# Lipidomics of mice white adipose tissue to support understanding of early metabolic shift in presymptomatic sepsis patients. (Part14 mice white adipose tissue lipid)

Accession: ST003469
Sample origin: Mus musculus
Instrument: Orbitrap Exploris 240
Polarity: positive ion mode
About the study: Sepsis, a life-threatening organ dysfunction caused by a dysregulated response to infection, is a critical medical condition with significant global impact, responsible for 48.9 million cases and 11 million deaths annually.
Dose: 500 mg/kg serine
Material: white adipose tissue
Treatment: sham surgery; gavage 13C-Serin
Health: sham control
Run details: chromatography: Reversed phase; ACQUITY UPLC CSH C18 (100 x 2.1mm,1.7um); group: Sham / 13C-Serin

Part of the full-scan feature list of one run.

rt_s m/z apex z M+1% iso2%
250 617.152 8.4e5 1 51 -
250 677.524 7.9e5 1 47 -
250 202.078 2.7e6 - - -
250 503.107 1.4e6 1 47 24
250 1006.767 1.1e6 1 65 -
250 528.427 8.5e5 1 39 -
251 461.324 6.8e6 1 23 4
251 238.253 5.1e6 1 19 -
251 477.298 4.6e6 1 26 9
251 624.255 4.2e6 1 59 42
251 503.887 3.8e6 2 57 -
251 664.491 1.7e6 1 42 14
251 638.271 9.9e5 1 50 38
252 484.400 9.8e5 1 28 -
252 676.491 1.6e6 1 41 -
252 822.147 1.4e6 1 63 55
252 531.402 9.1e5 1 36 -
252 662.476 8.3e5 1 49 -
252 283.227 7.7e5 1 17 -
254 209.190 2.8e6 1 15 -
254 642.211 1.6e6 1 54 44
254 403.319 1.1e6 1 29 -
254 421.368 8.1e5 - - -
254 401.303 1.7e6 1 25 -
254 424.379 1.3e6 1 35 -
254 452.410 9.1e5 1 36 -
256 417.334 3.1e6 1 27 -
256 704.522 2.4e6 1 43 -
256 708.496 1.1e6 1 47 -
256 466.426 9.8e5 1 35 -
256 433.308 9.2e5 1 27 -
257 395.352 7.0e6 1 28 3
257 690.450 5.4e6 1 43 12
257 440.410 3.2e6 1 34 -
257 730.245 1.7e6 - - -
257 726.507 1.6e6 1 39 13
257 731.246 1.3e6 1 61 28
257 685.187 1.3e6 1 69 54
257 667.177 1.3e6 1 67 47
257 758.276 9.3e5 1 72 61
258 405.334 3.3e6 1 27 3
258 428.410 2.5e6 1 34 7
258 456.442 1.2e6 1 33 -
258 421.308 1.1e6 1 28 -
258 400.379 2.6e6 1 28 6
258 666.449 2.4e6 1 43 14
258 567.440 1.6e6 1 32 -
258 442.426 1.4e6 1 28 -
258 383.352 1.1e6 1 32 -
260 710.509 1.1e6 1 58 16
260 622.504 1.1e6 1 46 27
260 468.441 4.8e6 1 35 -
260 239.237 3.4e6 1 20 -
260 447.324 2.2e6 1 33 9
260 566.442 1.3e6 - - -
261 690.506 1.8e6 1 39 10
261 838.559 7.5e5 1 57 16
262 688.491 1.9e6 1 44 -
262 808.223 1.2e6 - - -
262 403.318 3.1e6 1 31 -
262 780.191 3.0e6 1 76 55
262 836.254 2.2e6 1 72 55
262 758.512 1.9e6 1 53 -
262 398.361 1.0e6 1 27 -
262 746.511 8.7e5 1 58 -
262 419.292 7.8e5 1 33 -
263 412.378 2.2e6 1 30 -
263 678.507 1.6e6 1 38 -
263 727.143 1.2e6 - - -
263 553.386 1.0e6 1 41 -
263 513.394 9.0e5 1 49 -
264 822.147 2.2e6 1 78 67
264 670.468 1.3e6 1 42 -
264 726.535 1.0e6 1 43 -
264 503.887 1.2e6 2 54 -
264 207.174 8.6e5 - - -
265 531.366 1.3e6 1 36 -
265 582.473 8.5e5 1 47 -
265 728.144 8.5e5 - - -
265 526.410 5.5e6 1 33 9
265 790.212 1.9e6 1 73 58
265 554.442 1.0e6 1 42 -
265 783.110 9.1e5 1 68 44
265 809.223 8.0e5 - - -
266 730.538 6.5e6 1 47 -
266 381.336 5.9e6 1 26 -
266 479.313 3.5e6 1 28 8
266 500.431 1.3e6 1 32 -
267 486.415 2.6e6 1 27 6
267 667.177 2.2e6 1 58 43
267 514.446 1.0e6 1 45 -
267 758.276 8.0e5 1 61 47
267 239.237 3.1e6 1 21 -
267 407.352 1.6e6 1 27 -
267 445.365 1.4e6 1 32 -
267 283.227 1.4e6 1 19 -
267 531.402 9.6e5 1 40 -
267 423.383 8.4e5 - - -
267 684.496 8.4e5 1 42 -
268 422.399 1.9e6 1 29 -
268 780.576 8.4e5 1 52 47
269 686.511 7.9e5 1 45 10
269 355.070 7.9e5 1 25 -
269 371.101 6.1e6 1 31 18
269 520.472 3.3e6 1 38 9
269 429.373 2.9e6 1 35 -
269 445.120 2.5e6 1 37 21
269 464.410 2.4e6 1 35 -
269 680.523 1.7e6 1 36 14
269 491.407 1.2e6 1 26 -
269 451.415 1.0e6 - - -
269 580.228 9.5e5 1 51 34
270 492.441 4.0e6 1 38 6
270 706.538 3.2e6 1 46 -
270 570.474 2.1e6 1 39 -
270 469.365 1.4e6 1 41 -
270 506.457 1.4e6 1 38 -
270 728.523 8.0e5 1 44 -
271 542.442 4.4e6 1 37 7
271 598.504 3.9e6 1 39 10
271 776.579 2.4e6 1 49 15
271 547.397 2.0e6 1 34 -
271 299.222 1.7e6 1 19 -
271 584.490 9.2e5 1 41 -
271 829.584 7.5e5 1 53 15
272 822.482 2.3e6 1 50 19
273 662.476 2.2e6 1 39 -
273 363.326 1.7e6 1 29 -
273 417.334 1.4e6 1 24 -
273 445.329 1.4e6 1 24 -
273 211.206 5.1e6 1 16 -
273 774.564 3.6e6 1 51 -
273 225.221 2.1e6 1 19 -
273 634.481 2.0e6 1 35 -
273 412.379 1.6e6 1 32 -
273 519.438 1.0e6 1 34 -
274 461.435 3.5e6 1 33 9
274 376.313 1.6e6 2 50 -
274 768.517 1.0e6 1 58 17
274 440.374 9.8e5 1 33 -
275 751.619 3.8e6 1 43 12
275 582.473 1.4e6 1 43 -
275 852.554 1.2e6 1 54 21
275 533.418 1.2e6 1 38 -
275 257.211 1.1e6 1 18 -
275 972.164 9.9e5 1 79 82
275 820.548 9.1e5 1 51 -
275 550.447 6.6e6 1 35 7
275 595.137 5.0e6 1 61 37
275 555.403 2.2e6 1 36 -
275 515.409 1.9e6 1 44 -
275 295.227 1.4e6 1 19 -
275 580.457 1.0e6 1 46 -
275 762.565 8.3e5 1 44 -
276 517.423 3.3e6 1 34 -
276 477.430 2.8e6 1 37 6
276 201.112 1.8e6 1 14 -
276 786.564 1.7e6 1 49 10
276 407.352 1.5e6 1 25 -
276 736.553 1.3e6 1 37 16
276 299.062 9.9e5 1 23 -
276 470.385 9.2e5 - - -
276 693.468 8.0e5 1 42 -
277 554.442 5.3e6 1 40 8
277 664.491 3.6e6 1 44 9
277 790.538 1.2e6 1 48 13
277 640.195 7.9e5 1 67 40
277 397.368 2.5e6 1 28 5
277 435.383 1.8e6 1 33 -
277 802.538 1.5e6 1 53 15
278 585.349 1.4e6 1 40 -
279 658.439 1.6e6 1 44 -
279 642.449 2.1e6 1 47 12
279 445.367 1.0e6 1 33 -
280 734.512 4.0e6 1 51 -
280 552.426 1.5e6 1 36 -
281 732.553 4.6e6 1 44 13
281 716.466 3.0e6 1 49 21
281 722.511 1.3e6 1 48 -
281 431.388 2.8e6 1 35 8
281 752.523 1.5e6 1 61 27
281 549.413 1.3e6 1 36 -
281 494.457 8.9e5 1 29 -
281 209.190 8.5e5 - - -
281 572.488 8.2e5 1 38 -
281 544.457 7.9e5 1 28 -
282 449.399 2.6e6 1 33 -
282 471.381 1.8e6 1 33 -
282 363.326 1.7e6 1 26 -
282 704.466 1.4e6 1 57 -
282 224.128 7.5e5 - - -
282 211.206 3.7e6 1 15 -
282 874.544 2.3e6 1 49 17
282 636.496 2.2e6 1 37 12
282 468.406 1.0e6 1 31 -
283 736.489 3.9e6 1 47 15
283 414.394 3.0e6 - - -
283 702.507 2.4e6 1 42 -
283 660.496 2.2e6 1 49 14
283 419.350 2.0e6 - - -
283 225.221 2.0e6 - - -
283 442.425 1.5e6 1 30 -
283 435.324 7.6e5 - - -
284 496.437 1.0e6 - - -
284 470.457 8.1e5 - - -
284 563.370 1.7e6 - - -
284 568.457 1.4e6 1 27 -
284 447.344 8.7e5 - - -
284 525.415 7.5e5 - - -
285 598.505 6.4e6 1 43 -
285 547.397 4.4e6 1 31 -
285 570.473 3.7e6 - - -
285 299.222 3.4e6 - - -
285 584.489 1.7e6 - - -
286 447.118 1.9e6 - - -
286 745.193 3.3e6 1 49 -
286 297.082 1.9e6 - - -
286 746.532 1.7e6 - - -
287 203.086 5.8e6 - - -
287 389.112 3.7e6 - - -
287 359.028 3.4e6 - - -
287 223.064 3.4e6 - - -
287 225.043 2.5e6 - - -
287 690.506 2.4e6 - - -
287 503.107 2.3e6 - - -
287 519.139 2.1e6 - - -
287 281.051 1.4e6 - - -
287 761.209 9.8e5 - - -
288 445.120 6.4e6 1 42 -
288 778.325 6.0e6 1 44 -
288 299.062 5.3e6 1 21 -
288 781.187 3.5e6 1 78 85
288 429.089 3.0e6 1 38 -
288 803.244 2.6e6 - - -
288 714.446 1.8e6 - - -
288 268.978 1.8e6 - - -
288 248.059 1.2e6 - - -
288 706.539 1.1e6 - - -
288 512.468 1.0e6 - - -
288 557.381 9.8e5 - - -
288 626.533 8.3e5 - - -
288 778.156 4.9e6 1 53 -
288 552.426 4.0e6 1 51 -
288 817.259 3.5e6 - - -
288 790.248 2.8e6 - - -
288 778.109 2.6e6 - - -
288 791.248 2.5e6 1 63 -
288 285.010 1.4e6 - - -
289 762.566 1.4e6 - - -
289 642.450 1.2e6 - - -
289 227.022 1.2e6 - - -
290 381.315 3.1e6 1 36 -
290 837.292 1.4e6 - - -
290 776.579 1.2e6 - - -
290 629.196 8.5e5 - - -
290 703.215 1.5e6 - - -
290 653.441 1.1e6 - - -
291 698.499 1.9e6 1 55 -
291 417.334 1.1e6 - - -
291 774.567 1.0e6 - - -
291 493.329 7.4e5 - - -
292 778.538 5.4e6 1 47 -
292 517.386 1.9e6 1 33 -
292 512.432 1.5e6 1 40 -
292 751.619 2.6e6 1 55 16
292 628.494 2.5e6 1 42 -
292 540.426 2.1e6 1 50 -
292 633.449 1.9e6 1 48 -
292 353.305 1.6e6 1 39 -
292 477.355 1.5e6 - - -
292 656.525 1.2e6 - - -
292 472.400 1.1e6 - - -
292 684.556 9.4e5 1 47 -
292 545.381 8.5e5 - - -
292 384.384 8.1e5 - - -
293 552.197 6.5e6 - - -
293 796.548 1.5e6 - - -
293 376.313 1.4e6 - - -
293 455.373 7.8e5 - - -
294 480.441 5.0e6 1 33 -
294 520.434 1.8e6 1 37 -
294 592.434 4.0e6 1 35 10
294 498.452 2.6e6 1 34 9
295 573.413 5.2e6 1 36 -
295 596.489 5.2e6 1 39 -
295 610.505 2.9e6 1 40 -
295 589.386 1.9e6 1 44 13
295 673.501 1.9e6 1 51 20
295 668.546 1.4e6 1 55 -
295 724.608 1.0e6 1 46 -
295 828.554 3.2e6 1 52 20
295 325.237 2.7e6 1 24 -
295 608.465 2.0e6 - - -
295 812.580 1.5e6 1 45 18
297 409.368 3.1e6 1 30 -
297 790.211 2.9e6 1 78 60
297 745.154 2.2e6 1 65 49
297 783.110 8.8e5 - - -
298 466.425 5.1e6 1 34 -
298 522.488 3.0e6 1 33 8
298 712.527 2.3e6 1 55 -
298 431.350 2.2e6 1 27 -
298 471.381 2.1e6 1 25 -
298 454.426 1.3e6 1 35 -
298 508.473 1.1e6 1 36 -
298 449.399 1.1e6 1 36 -
298 645.476 1.0e6 2 79 -
298 487.355 7.6e5 1 33 -
299 494.457 2.2e6 1 37 -
299 836.199 2.5e6 1 75 73
300 692.465 4.5e6 - - -
300 680.465 1.6e6 1 46 13
300 696.484 7.6e5 1 38 -
302 519.139 2.1e6 1 42 30
302 426.394 1.6e6 1 29 -
302 503.108 9.7e5 1 39 27
302 744.553 8.4e5 1 49 -
303 423.383 5.4e6 1 30 6
303 540.426 2.4e6 1 38 9
303 405.373 2.1e6 1 33 -
303 468.441 1.8e6 1 33 -
303 482.457 1.8e6 1 35 -
303 496.473 1.5e6 1 33 -
303 445.365 9.5e5 1 27 -
303 545.381 8.9e5 1 34 -
303 716.522 6.9e6 1 51 18
304 662.512 1.8e6 - - -
305 878.570 3.9e6 1 55 18
305 618.449 2.9e6 1 41 11
305 748.527 2.3e6 1 47 12
305 644.489 1.6e6 1 42 -
305 700.554 8.2e5 1 43 -
306 466.425 3.8e6 1 31 -
306 471.381 1.3e6 1 28 -
307 433.365 2.1e6 1 31 -
307 598.505 1.7e6 1 38 -
307 570.469 1.4e6 1 33 -
307 575.429 1.4e6 1 40 -
307 626.533 1.3e6 1 44 11
307 822.146 9.1e5 1 74 64
307 470.421 8.3e5 1 31 -
308 484.472 3.2e6 1 40 9
308 456.441 3.1e6 1 31 -
308 612.520 1.6e6 1 42 -
308 622.504 1.3e6 - - -
309 566.442 2.8e6 1 38 -
309 675.544 2.6e6 1 46 14
309 690.447 1.9e6 1 41 -
309 470.457 1.3e6 1 40 -
309 571.397 7.8e5 1 38 -
309 449.340 7.7e5 1 33 -
309 594.473 1.6e6 1 41 -
310 425.363 1.8e6 1 29 -
310 702.506 1.1e6 1 51 -
310 269.175 8.5e5 - - -
311 628.494 5.1e6 1 46 19
311 633.449 3.5e6 1 41 -
311 684.556 1.7e6 1 52 18
311 649.422 1.2e6 1 44 25
311 635.464 9.3e5 1 37 15
311 595.137 7.7e5 3 82 -
311 385.274 9.3e5 1 25 -
312 573.413 3.8e6 1 33 -
312 325.237 3.3e6 1 23 -
312 610.505 2.3e6 1 37 -
312 656.525 2.1e6 1 40 30
312 589.387 1.7e6 1 34 -
312 551.431 1.1e6 1 37 -
312 776.580 7.5e5 1 58 33
313 596.489 7.0e6 1 38 -
313 632.525 2.2e6 1 44 9
313 660.556 1.6e6 1 51 -
313 535.170 8.5e5 1 52 36
313 584.488 8.1e5 1 42 -
313 604.494 3.1e6 1 43 9
313 609.449 2.0e6 1 40 -
313 225.221 9.6e5 1 25 -
314 900.560 4.6e6 1 58 21
314 850.544 1.5e6 1 56 20
314 556.458 1.4e6 1 40 -
314 694.481 1.3e6 - - -
314 926.249 1.0e6 1 93 80
314 625.422 8.8e5 1 39 -
314 686.512 5.7e6 1 47 -
314 383.331 3.1e6 1 32 -
314 672.454 9.4e5 - - -
314 559.433 8.2e5 1 38 -
314 883.533 7.9e5 1 50 20
315 758.509 7.5e5 1 54 -
316 570.474 1.9e6 1 37 -
316 575.430 1.4e6 1 38 -
316 786.505 1.0e6 1 60 -
316 717.557 1.3e6 1 40 17
316 740.463 9.7e5 1 53 15
316 620.488 8.7e5 1 42 -
317 686.182 4.1e6 1 64 46
317 533.418 9.6e5 - - -
318 669.155 1.5e6 1 68 47
318 285.242 1.0e6 1 23 -
318 428.410 3.5e6 1 28 -
